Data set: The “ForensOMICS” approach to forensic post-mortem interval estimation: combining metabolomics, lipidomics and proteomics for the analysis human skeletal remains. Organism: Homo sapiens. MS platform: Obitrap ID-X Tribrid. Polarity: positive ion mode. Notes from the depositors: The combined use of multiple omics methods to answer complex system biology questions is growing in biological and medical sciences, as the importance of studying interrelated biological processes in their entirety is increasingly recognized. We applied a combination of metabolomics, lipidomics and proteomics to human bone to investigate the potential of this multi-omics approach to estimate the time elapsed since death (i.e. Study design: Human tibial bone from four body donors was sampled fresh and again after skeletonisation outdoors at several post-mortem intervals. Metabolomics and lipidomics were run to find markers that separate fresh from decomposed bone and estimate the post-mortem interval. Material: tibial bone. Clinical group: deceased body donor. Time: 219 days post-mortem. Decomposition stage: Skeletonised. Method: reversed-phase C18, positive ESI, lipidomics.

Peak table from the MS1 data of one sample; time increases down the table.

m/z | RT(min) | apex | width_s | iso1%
693.478 | 3.82 | 2.1e5 | 6 | -
591.547 | 3.82 | 2.1e5 | 6 | -
1025.621 | 3.84 | 2.7e5 | 10 | -
463.404 | 3.84 | 2.3e5 | 6 | -
429.320 | 3.85 | 3.6e5 | 12 | -
724.596 | 3.85 | 3.1e5 | 9 | -
746.668 | 3.86 | 1.9e5 | 9 | -
564.500 | 3.86 | 1.9e5 | 7 | -
683.553 | 3.87 | 9.6e5 | 5 | -
687.505 | 3.87 | 8.7e5 | 5 | -
614.446 | 3.87 | 5.3e5 | 8 | -
637.521 | 3.87 | 3.1e5 | 6 | -
604.441 | 3.87 | 2.4e5 | 8 | -
459.397 | 3.87 | 2.0e5 | 5 | -
444.337 | 3.87 | 1.9e5 | 12 | -
609.488 | 3.87 | 1.8e5 | 10 | -
450.417 | 3.88 | 2.4e5 | 7 | -
629.423 | 3.89 | 3.4e5 | 6 | 37
1061.632 | 3.90 | 1.0e6 | 5 | 60
607.438 | 3.90 | 9.9e5 | 6 | 38
652.499 | 3.90 | 8.5e5 | 3 | 43
433.390 | 3.90 | 5.2e5 | 5 | -
1084.707 | 3.90 | 4.6e5 | 5 | 73
578.415 | 3.90 | 3.7e5 | 8 | -
508.438 | 3.90 | 3.5e5 | 5 | -
486.396 | 3.90 | 3.1e5 | 6 | -
738.609 | 3.90 | 3.0e5 | 8 | 38
550.485 | 3.90 | 2.9e5 | 5 | -
463.380 | 3.90 | 2.8e5 | 6 | -
909.623 | 3.90 | 2.7e5 | 6 | -
722.581 | 3.90 | 2.6e5 | 5 | -
385.360 | 3.90 | 2.5e5 | 6 | -
1087.647 | 3.90 | 2.4e5 | 7 | 75
757.038 | 3.90 | 2.3e5 | 7 | -
566.459 | 3.90 | 2.3e5 | 3 | -
410.278 | 3.90 | 2.2e5 | 6 | -
668.985 | 3.90 | 2.0e5 | 9 | -
1050.722 | 3.91 | 8.2e5 | 7 | -
750.612 | 3.91 | 3.8e5 | 7 | -
532.354 | 3.91 | 3.3e5 | 7 | -
